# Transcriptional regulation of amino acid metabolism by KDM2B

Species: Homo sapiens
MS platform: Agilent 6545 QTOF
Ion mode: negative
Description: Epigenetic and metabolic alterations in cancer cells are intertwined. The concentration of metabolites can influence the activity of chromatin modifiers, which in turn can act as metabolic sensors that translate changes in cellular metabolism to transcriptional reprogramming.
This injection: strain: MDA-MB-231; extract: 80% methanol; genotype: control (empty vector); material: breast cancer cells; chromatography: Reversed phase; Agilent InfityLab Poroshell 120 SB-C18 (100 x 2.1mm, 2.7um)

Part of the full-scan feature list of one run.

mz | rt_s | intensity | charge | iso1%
191.0190 | 79 | 2.4e5 | - | -
283.0782 | 79 | 1.9e5 | - | -
410.7423 | 79 | 1.9e5 | - | -
350.7856 | 79 | 1.5e5 | - | -
481.4497 | 79 | 1.5e5 | - | -
509.4292 | 79 | 1.5e5 | - | -
346.0720 | 79 | 1.2e5 | - | -
153.8674 | 79 | 1.1e5 | - | -
169.8329 | 79 | 1.0e5 | - | -
599.3885 | 79 | 8.9e4 | - | -
155.8643 | 79 | 8.8e4 | - | -
167.8355 | 79 | 8.1e4 | - | -
512.4501 | 79 | 7.9e4 | - | -
462.6929 | 79 | 7.6e4 | - | -
158.8454 | 79 | 7.5e4 | - | -
308.9155 | 79 | 6.9e4 | - | -
188.0198 | 79 | 6.6e4 | - | -
480.9293 | 79 | 5.7e4 | - | -
646.6178 | 79 | 5.6e4 | - | -
164.8349 | 79 | 4.1e5 | - | -
282.7780 | 79 | 1.5e5 | - | -
269.0543 | 79 | 1.4e5 | - | -
522.9535 | 79 | 1.1e5 | - | -
564.6338 | 79 | 1.1e5 | - | -
418.9300 | 79 | 9.7e4 | - | -
706.9889 | 79 | 8.9e4 | - | -
246.9154 | 79 | 8.6e4 | - | -
526.6589 | 79 | 6.4e4 | - | -
759.1249 | 79 | 6.0e4 | - | -
380.0154 | 79 | 5.9e4 | - | -
436.9658 | 79 | 5.4e4 | - | -
439.7204 | 79 | 4.9e4 | - | -
360.9707 | 80 | 3.2e5 | - | -
149.0443 | 80 | 3.1e5 | - | -
234.9920 | 80 | 2.2e5 | - | -
508.4078 | 80 | 1.7e5 | - | -
539.4087 | 80 | 1.5e5 | - | -
458.9474 | 80 | 1.1e5 | - | -
342.7333 | 80 | 1.1e5 | - | -
272.0000 | 80 | 1.0e5 | - | -
468.7008 | 80 | 1.0e5 | - | -
562.6358 | 80 | 7.8e4 | - | -
294.9482 | 80 | 7.7e4 | - | -
544.9353 | 80 | 7.6e4 | - | -
399.7505 | 80 | 6.9e4 | - | -
558.5939 | 80 | 6.2e4 | - | -
538.8892 | 80 | 5.9e4 | - | -
366.8741 | 80 | 5.1e4 | - | -
161.0444 | 81 | 3.8e5 | - | -
805.9728 | 81 | 3.7e5 | 1 | 24
587.0294 | 81 | 2.8e5 | - | -
287.0521 | 81 | 2.8e5 | - | -
274.1045 | 81 | 1.9e5 | - | -
863.9335 | 81 | 1.8e5 | - | -
382.7209 | 81 | 1.7e5 | - | -
502.6322 | 81 | 1.6e5 | - | -
480.4513 | 81 | 1.5e5 | - | -
568.3881 | 81 | 1.3e5 | 1 | 53
460.9540 | 81 | 1.3e5 | - | -
226.9487 | 81 | 1.2e5 | - | -
644.9878 | 81 | 1.2e5 | - | -
567.3644 | 81 | 1.2e5 | - | -
500.6346 | 81 | 1.1e5 | 3 | 73
536.3880 | 81 | 1.0e5 | - | -
368.9989 | 81 | 9.7e4 | - | -
507.4090 | 81 | 9.7e4 | - | -
737.0229 | 81 | 9.6e4 | - | -
478.4307 | 81 | 9.3e4 | - | -
597.3678 | 81 | 8.9e4 | 1 | 62
209.0231 | 81 | 8.7e4 | - | -
440.6802 | 81 | 7.4e4 | - | -
240.0018 | 81 | 6.0e4 | - | -
602.8939 | 81 | 5.2e4 | - | -
192.0327 | 82 | 3.4e5 | - | -
510.4282 | 82 | 1.6e5 | - | -
717.0158 | 82 | 1.6e5 | 1 | 49
537.3882 | 82 | 1.5e5 | - | -
207.8359 | 82 | 1.3e5 | - | -
715.9922 | 82 | 1.2e5 | - | -
865.9305 | 82 | 1.2e5 | - | -
205.8390 | 82 | 1.2e5 | - | -
228.0095 | 82 | 1.1e5 | - | -
859.8918 | 82 | 1.1e5 | - | -
688.5366 | 82 | 1.1e5 | - | -
114.0546 | 82 | 1.0e5 | - | -
560.5899 | 82 | 1.0e5 | - | -
566.3659 | 82 | 1.0e5 | - | -
655.0678 | 82 | 9.8e4 | - | -
425.0805 | 82 | 9.6e4 | - | -
202.0712 | 82 | 9.3e4 | - | -
450.4500 | 82 | 7.8e4 | - | -
535.3675 | 82 | 7.5e4 | - | -
580.1646 | 82 | 7.3e4 | - | -
626.3450 | 82 | 6.9e4 | - | -
249.9921 | 82 | 6.0e4 | - | -
623.3041 | 82 | 5.8e4 | - | -
577.3560 | 82 | 5.8e4 | - | -
919.8470 | 82 | 5.6e4 | - | -
460.6484 | 82 | 5.6e4 | - | -
923.8900 | 82 | 5.5e4 | - | -
574.3540 | 82 | 5.3e4 | - | -
484.9332 | 82 | 4.8e4 | - | -
657.0353 | 82 | 3.1e5 | 1 | 48
801.9341 | 82 | 2.9e5 | 1 | 26
628.5587 | 82 | 2.8e5 | - | -
278.8294 | 82 | 2.6e5 | - | -
218.8731 | 82 | 2.4e5 | - | -
349.0714 | 82 | 2.0e5 | - | -
176.0361 | 82 | 1.5e5 | - | -
538.3852 | 82 | 1.4e5 | - | -
479.4295 | 82 | 1.3e5 | - | -
677.0453 | 82 | 1.3e5 | - | -
701.9887 | 82 | 1.2e5 | - | -
861.8882 | 82 | 1.2e5 | - | -
707.9938 | 82 | 1.2e5 | - | -
644.0292 | 82 | 1.2e5 | - | -
506.3861 | 82 | 1.1e5 | - | -
657.5391 | 82 | 1.1e5 | - | -
714.9940 | 82 | 1.0e5 | - | -
119.9454 | 82 | 9.1e4 | - | -
338.7851 | 82 | 8.8e4 | - | -
686.5177 | 82 | 8.6e4 | - | -
759.9481 | 82 | 7.9e4 | - | -
477.4072 | 82 | 7.8e4 | - | -
407.0306 | 82 | 7.0e4 | - | -
115.0386 | 82 | 6.6e4 | - | -
607.5436 | 82 | 6.4e4 | - | -
540.8938 | 82 | 5.6e4 | - | -
636.0434 | 82 | 4.9e4 | - | -
705.0557 | 82 | 4.8e4 | - | -
656.0737 | 83 | 1.6e5 | - | -
696.0438 | 83 | 1.6e5 | - | -
424.9767 | 83 | 1.5e5 | - | -
418.1118 | 83 | 1.2e5 | - | -
201.0523 | 83 | 1.1e5 | - | -
357.1040 | 83 | 9.4e4 | - | -
654.0948 | 83 | 6.1e4 | - | -
589.0051 | 84 | 3.1e5 | - | -
162.0397 | 84 | 2.5e5 | - | -
669.9106 | 84 | 1.9e5 | - | -
589.5046 | 84 | 1.1e5 | - | -
162.9768 | 84 | 1.1e5 | - | -
622.0701 | 84 | 6.8e4 | - | -
539.1387 | 84 | 5.8e4 | - | -
565.9187 | 84 | 4.1e5 | - | -
563.9204 | 84 | 4.0e5 | - | -
456.0753 | 84 | 3.3e5 | 2 | 37
189.0202 | 84 | 3.0e5 | - | -
380.0031 | 84 | 2.7e5 | - | -
498.9787 | 84 | 1.9e5 | - | -
638.0035 | 84 | 1.7e5 | - | -
247.0931 | 84 | 1.6e5 | - | -
326.0647 | 84 | 1.5e5 | - | -
227.0256 | 84 | 1.3e5 | - | -
219.0311 | 84 | 1.1e5 | - | -
211.0004 | 84 | 1.0e5 | - | -
437.9613 | 84 | 7.8e4 | - | -
229.0821 | 84 | 6.8e4 | - | -
88.0024 | 84 | 5.4e4 | - | -
616.0224 | 85 | 3.9e5 | 1 | 18
515.9918 | 85 | 3.6e5 | - | -
132.0288 | 85 | 3.4e5 | - | -
477.9842 | 85 | 3.4e5 | - | -
243.0272 | 85 | 3.3e5 | - | -
749.0738 | 85 | 2.0e5 | - | -
918.9955 | 85 | 1.9e5 | - | -
386.0161 | 85 | 1.9e5 | - | -
458.0113 | 85 | 1.8e5 | - | -
233.0774 | 85 | 1.8e5 | - | -
256.9596 | 85 | 1.8e5 | - | -
554.0083 | 85 | 1.8e5 | - | -
158.0132 | 85 | 1.8e5 | - | -
487.9867 | 85 | 1.8e5 | - | -
543.9443 | 85 | 1.6e5 | - | -
514.0250 | 85 | 1.4e5 | - | -
329.0211 | 85 | 1.2e5 | - | -
102.0181 | 85 | 1.2e5 | - | -
420.0226 | 85 | 1.2e5 | - | -
712.4926 | 85 | 1.0e5 | - | -
336.0505 | 85 | 1.0e5 | - | -
627.9206 | 85 | 1.0e5 | - | -
601.0099 | 85 | 9.9e4 | - | -
763.4643 | 85 | 8.1e4 | - | -
438.0826 | 85 | 7.7e4 | - | -
700.0046 | 85 | 7.2e4 | - | -
1033.1005 | 85 | 6.0e4 | - | -
913.1578 | 85 | 5.4e4 | - | -
140.9947 | 85 | 5.3e4 | - | -
576.0746 | 85 | 5.1e4 | - | -
976.9845 | 86 | 3.1e5 | 1 | 29
869.0453 | 86 | 2.5e5 | - | -
119.0335 | 86 | 2.5e5 | - | -
575.9500 | 86 | 2.4e5 | 1 | 38
517.9689 | 86 | 2.3e5 | 2 | 36
891.0282 | 86 | 1.9e5 | - | -
714.0685 | 86 | 1.7e5 | - | -
501.9732 | 86 | 1.6e5 | - | -
998.9622 | 86 | 1.4e5 | - | -
476.0229 | 86 | 1.4e5 | - | -
465.9814 | 86 | 1.3e5 | - | -
